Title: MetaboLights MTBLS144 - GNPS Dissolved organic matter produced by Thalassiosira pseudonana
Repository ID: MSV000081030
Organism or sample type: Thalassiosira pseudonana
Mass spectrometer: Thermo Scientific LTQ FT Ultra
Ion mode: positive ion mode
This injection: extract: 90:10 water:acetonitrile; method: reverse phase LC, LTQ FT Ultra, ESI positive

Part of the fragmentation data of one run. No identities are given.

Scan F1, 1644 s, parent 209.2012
100.0753 1
127.1193 38
140.8934 1
154.1480 1
166.0305 1
167.1454 1
167.9372 4
169.1179 1
209.1999 100

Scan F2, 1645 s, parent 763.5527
287.2933 5
432.8240 10
490.7792 48
503.1128 15
509.0833 3
522.9501 10
535.4728 6
536.3547 100
537.5353 11
538.2560 11
553.5210 5
558.2072 8
580.5067 14
598.1297 8
626.0468 22
639.5320 9
644.3852 8
647.2589 16
680.6667 11
684.0737 13
694.3015 4
694.9246 25
695.8061 7
696.8334 2
704.4432 9
706.8035 5
707.4397 8
716.1398 20
717.7378 45
725.1006 15
726.7485 16
727.2550 24

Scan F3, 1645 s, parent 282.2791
81.0750 4
95.0927 13
97.0328 6
107.1052 3
109.0866 8
111.0671 7
114.0648 3
123.1377 5
135.0601 10
149.1880 11
151.0592 4
152.9095 3
163.1163 13
165.2099 5
177.2028 14
191.0476 13
241.9827 2
247.1782 100
248.2498 9

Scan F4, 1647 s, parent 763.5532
314.0430 4
323.0916 10
325.2872 3
359.1491 13
391.3733 6
464.4590 5
480.2870 3
481.5332 5
507.2914 14
509.6519 11
533.5075 15
534.3985 9
535.3327 11
536.3849 100
538.5360 3
550.1272 6
559.0814 11
594.8717 3
616.8597 15
645.2890 3
649.4204 7
678.6541 12
694.5074 11
695.4203 10
704.6199 8
716.0410 11
716.7342 33
718.0176 41
718.5498 14
727.1094 5
731.3265 16
744.5113 18

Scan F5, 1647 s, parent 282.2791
107.1273 6
111.1071 7
128.1039 5
135.0689 15
139.1657 3
149.1317 14
151.1007 6
152.9959 3
163.1104 16
167.0048 5
177.1372 14
184.2367 4
195.2197 2
196.9685 2
198.2540 4
200.1484 2
205.2553 3
226.1855 4
240.1650 4
241.0566 2
247.2252 100
248.1530 8

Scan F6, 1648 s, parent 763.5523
227.0000 4
312.3710 14
341.1113 13
469.3625 24
479.3658 20
508.3333 6
535.3458 33
536.4342 100
549.2806 17
571.2027 10
576.1954 15
578.4033 22
614.8739 18
626.0508 43
627.0834 3
679.5402 15
694.6506 48
696.1479 57
702.3257 26
705.6182 19
717.0895 23
718.3675 27
726.2584 26
727.1160 14
731.6664 20
736.1424 13

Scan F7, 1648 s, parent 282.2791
80.9526 6
95.1281 11
106.9857 3
114.0652 4
121.1252 7
125.0730 3
128.1073 6
134.1361 6
142.1799 3
149.1925 10
151.0604 3
156.1407 4
164.0915 3
170.1604 4
177.1685 9
184.0735 4
197.0772 5
200.1261 5
201.1728 3
207.0491 4
224.1377 4
225.0124 2
226.2693 4
227.1394 4
240.9655 8
241.9015 5
247.2111 100
248.2622 14

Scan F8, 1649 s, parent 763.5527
318.8333 6
341.1667 5
352.4007 57
381.9991 24
414.2849 16
491.5612 39
508.0558 19
518.3583 17
528.3333 7
535.6667 7
536.3849 100
537.7211 21
548.3577 16
551.1124 51
559.0904 39
574.0834 8
581.6726 65
599.9219 33
626.9340 33
635.3426 39
660.0757 26
675.1279 35
681.9219 43
688.6382 47
694.6996 24
695.9453 31
699.3199 52
700.3445 60
706.1823 74
708.6530 46
716.7086 94
717.5397 82
720.2165 15
727.0601 16
727.8348 29
729.0859 94

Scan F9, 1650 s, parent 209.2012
83.0494 2
127.1260 100
140.9999 2
167.9592 11
168.8333 3

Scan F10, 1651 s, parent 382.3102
117.1301 6
131.0502 5
143.1051 5
159.0937 32
173.1666 18
174.1427 5
185.2038 7
199.1227 2
223.1328 7
241.2388 5
255.1396 5
265.0721 2
300.1856 100
301.2397 23
382.3135 5

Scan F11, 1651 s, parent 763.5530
305.9167 4
326.0750 55
382.3663 56
419.2500 4
492.0768 47
496.3856 11
501.2181 35
508.1128 13
511.3828 15
535.8608 23
536.5222 100
542.6753 54
548.9810 75
551.1653 32
552.0597 43
558.3405 27
568.5356 14
577.1265 16
608.4552 25
643.4537 20
646.2377 24
695.4440 19
698.5834 5
700.0236 42
703.6996 29
705.6508 32
717.3853 39
718.7153 30
719.7260 40
727.4455 28
733.3792 13
740.6699 28

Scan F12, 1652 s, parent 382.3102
115.1232 2
117.0630 6
131.1723 6
159.0662 25
160.1922 4
173.1293 21
185.0976 7
223.1388 8
241.1614 3
255.1287 6
265.1544 3
300.1791 100
301.1745 19
382.3098 5

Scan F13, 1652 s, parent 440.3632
139.1447 2
195.0085 3
215.1103 2
226.9804 10
243.3020 3
271.1864 10
295.1337 3
297.1453 5
326.2139 8
327.1309 34
328.0759 5
353.2680 100
354.2474 27
355.3261 4
373.0632 4
383.2340 4
393.6939 2
394.9156 2
398.2386 8
399.2165 3
400.1399 9

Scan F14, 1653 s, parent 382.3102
115.0733 2
117.1331 5
131.1088 7
133.1464 4
143.1151 4
159.1208 26
160.1107 2
173.0924 20
174.1754 3
185.1603 6
223.1939 4
255.1103 5
265.1660 3
300.2167 100
301.2125 22

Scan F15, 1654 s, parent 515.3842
168.1918 15
184.9255 34
200.0498 12
222.1344 14
226.9520 16
231.0286 9
260.2955 12
294.8668 16
311.8743 8
317.1891 10
318.1939 14
329.2289 23
346.4117 26
361.0424 13
378.7908 31
384.4446 11
391.9552 10
401.7842 39
411.2773 11
423.4545 10
424.9926 18
428.7033 6
431.1159 35
432.2579 50
437.0390 21
446.7971 100
447.7687 53
454.9437 55
456.1529 83
468.4088 59
469.2689 82
469.7751 25
472.5677 40
473.9016 20
478.9637 41
483.0000 5

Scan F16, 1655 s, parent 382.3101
115.1105 3
117.1452 6
131.0389 7
159.1034 30
160.0808 4
173.0769 30
174.1367 3
185.1287 7
213.1444 3
223.1901 7
241.2126 2
255.3044 7
265.2344 3
300.1801 100
301.1097 19
336.1478 2

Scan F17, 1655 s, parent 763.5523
256.2023 13
286.7500 4
324.8333 5
327.3248 34
349.0050 27
371.7831 13
422.8333 3
463.3425 18
490.9167 4
492.0000 4
508.4099 28
535.4246 19
536.5811 100
548.8420 20
551.0884 42
552.2998 12
558.8121 29
563.1692 33
577.1188 15
592.3334 4
608.4503 18
620.7864 13
635.6667 3
637.2806 31
658.3674 24
663.4688 34
676.3334 5
680.0834 3
683.3823 11
688.9646 8
694.6160 38
704.1199 6
715.7234 10
716.8174 36
723.3672 23
727.0197 26

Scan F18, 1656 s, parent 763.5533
311.1207 9
397.1151 10
535.4773 26
536.5079 36
537.3026 10
547.7224 21
551.1797 18
552.2223 7
575.3364 19
578.4769 37
596.1398 25
608.1986 6
622.5454 12
626.1935 11
635.5000 3
645.2395 21
653.5641 26
668.3168 15
675.5011 19
676.9609 12
682.3681 10
686.3537 32
694.1624 14
695.0101 6
695.8297 26
704.3419 23
716.6212 100
717.2500 3
718.4537 7
722.0834 3
723.8268 15
725.2318 29
726.9678 41
734.2997 25

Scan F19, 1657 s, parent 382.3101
117.1558 4
159.1613 18
173.1122 17
174.2030 3
185.1836 4
223.1223 4
265.2259 4
296.7956 2
300.1740 100
301.3221 13
336.0319 3

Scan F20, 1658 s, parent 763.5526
237.2991 10
250.0833 4
300.2500 5
345.3614 12
380.1667 5
404.2072 7
417.1186 21
430.8333 4
432.0352 6
435.0319 8
450.7026 9
536.1949 100
536.7020 16
539.2753 38
548.2817 10
551.2130 51
559.5548 27
567.1667 5
584.2500 4
623.5834 11
626.6981 13
627.8663 10
644.2089 16
678.5131 39
695.2896 10
716.5325 43
717.7055 11
726.2177 24
727.0351 7
744.9290 24

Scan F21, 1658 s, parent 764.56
227.0831 12
286.1667 3
378.9684 11
384.3696 20
433.9013 18
480.7486 13
527.1667 4
535.2202 9
542.9689 13
566.0886 17
577.5574 10
602.1425 11
627.4416 9
629.2404 19
644.1980 17
649.8657 11
654.1771 27
659.3605 11
695.4993 41
696.0919 26
696.6116 9
697.1478 37
703.2773 36
706.0278 8
717.4135 100
718.0056 56
726.5000 3
732.6236 21

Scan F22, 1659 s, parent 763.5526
280.9167 5
347.4101 21
423.7494 38
427.3024 10
431.8617 17
446.0276 14
463.2103 13
535.8702 20
536.5482 100
550.0378 9
567.1262 12
576.5381 21
594.6277 7
611.0013 35
615.9594 13
617.0834 7
626.1658 32
629.3666 13
632.3126 24
643.7051 23
657.2500 5
689.5887 21
694.4807 90
695.8916 31
698.0488 16
705.6177 20
706.9435 10
707.7917 15
710.8749 20
716.2986 29
717.4401 76
718.5358 21
727.0656 33

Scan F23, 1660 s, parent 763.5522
281.9566 11
353.3378 24
420.6927 12
461.2469 14
462.6954 11
480.9254 21
493.0385 17
502.0000 3
507.5034 37
535.9028 16
536.4798 79
550.9892 38
576.0309 8
627.4301 29
629.3334 4
643.5547 13
646.6246 14
669.7816 16
676.7832 11
677.7286 26
678.9209 21
686.7773 14
694.8157 15
695.6542 100
699.1608 57
704.9461 24
706.8334 3
716.0134 30
716.6827 32
717.5535 29
718.7781 12
741.8115 25

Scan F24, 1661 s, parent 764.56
343.0720 45
357.0833 4
395.7500 5
436.9955 40
443.2500 4
462.3329 53
467.1380 17
507.2895 17
507.9674 21
536.4146 94
550.9188 44
557.0834 4
559.6539 47
568.1680 21
589.8015 51
608.3334 5
609.1984 16
621.6976 23
622.4624 19
628.4977 45
643.2823 23
648.9167 4
651.1136 21
675.3539 74
682.5000 6
695.1252 19
696.0396 61
704.4585 31
705.3968 47
717.5139 100
718.9167 6
721.0114 45
721.6276 56

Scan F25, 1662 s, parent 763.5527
219.1667 4
365.0810 11
411.0867 14
419.0000 4
502.2790 6
507.3647 11
510.5896 14
521.5145 16
535.7159 72
536.4538 17
537.5297 10
542.9877 20
548.5734 19
549.1147 7
551.1082 8
554.0834 5
556.9495 15
558.5737 13
575.8718 9
578.5342 9
625.4563 13
636.7024 13
668.5488 10
678.0765 17
685.8952 19
694.4158 42
695.6318 10
704.9948 26
709.2640 24
716.9149 100
717.7761 6
721.0526 6
724.9034 15
727.1694 10
728.1526 21
737.2895 9

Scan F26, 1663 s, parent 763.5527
282.2822 7
345.0841 10
473.1088 8
474.7256 10
479.5419 6
484.1184 5
497.2438 10
499.6746 12
506.3859 8
509.8686 7
510.7450 17
535.3426 31
536.3100 100
537.3173 24
538.1978 10
556.2073 12
576.5454 9
618.1965 11
626.3832 22
627.6352 16
630.2468 14
655.2385 16
687.3820 6
694.3183 10
695.0226 10
695.7552 29
700.9167 3
701.5789 15
704.7014 19
705.3820 6
708.6215 7
716.7180 8
717.8955 55
726.1890 8
726.7403 11
732.6375 15

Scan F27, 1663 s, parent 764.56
281.9450 29
376.0418 23
460.3333 8
496.4611 16
498.1233 11
537.4573 32
539.4520 20
560.2254 18
577.8706 31
584.4438 23
590.9907 26
596.4354 100
598.2906 33
613.1168 37
618.7042 12
627.6131 34
628.5899 19
638.1752 45
643.7931 26
664.4503 22
665.5265 87
669.5588 36
678.3414 62
679.8930 17
682.8758 17
691.2500 7
703.5386 31
705.5532 33
707.2551 45
708.3069 54
717.4915 55
718.1699 50
718.9484 23
723.5324 15
726.7889 17
736.2500 8

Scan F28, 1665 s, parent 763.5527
260.1112 11
373.0534 14
381.0371 15
413.2462 17
413.9035 33
488.8260 53
501.3624 25
535.3976 41
536.4487 57
542.7153 37
548.6837 23
550.7770 55
552.4500 16
552.9916 22
582.8572 32
618.4442 14
627.1548 21
627.7405 19
637.4931 100
656.1384 41
659.9809 32
661.2605 23
675.0849 28
678.7535 46
693.7919 7
694.5176 80
695.9540 25
698.1603 26
705.5280 11
706.8641 15
716.2843 15
716.7993 88
718.1124 11
723.4626 49
729.8464 58
733.2560 33

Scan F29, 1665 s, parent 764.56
348.2903 6
356.7335 12
469.9028 11
482.2152 5
492.8652 4
551.0731 13
552.4577 10
553.2687 20
580.8821 4
585.2121 6
597.4641 5
603.5394 12
604.9814 11
617.9602 8
624.7766 7
629.0311 12
637.5910 14
645.6774 20
650.6995 6
660.2976 9
664.3617 10
679.6323 7
682.2392 18
688.1970 8
695.8334 21
696.7615 14
705.1878 40
706.0298 13
706.5696 33
717.5000 3
718.0469 100
718.8747 15
723.8782 3
727.1311 8
727.7090 7
737.0961 9

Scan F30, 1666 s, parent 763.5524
325.3903 55
370.0924 37
389.8617 25
393.1103 20
435.0329 18
437.1377 14
462.1281 27
467.0799 28
491.1596 56
502.4383 94
533.1077 18
535.3267 33
536.2910 100
536.8259 77
544.3608 16
549.9399 20
552.4449 24
572.9661 12
580.1600 63
585.3592 20
601.4484 13
607.3658 19
610.6698 33
611.2023 22
626.8824 65
638.6085 17
688.0330 30
694.9787 44
696.1738 32
704.2010 34
705.4675 52
715.8569 15
716.7667 36
726.4207 45
727.7036 42
735.4216 28
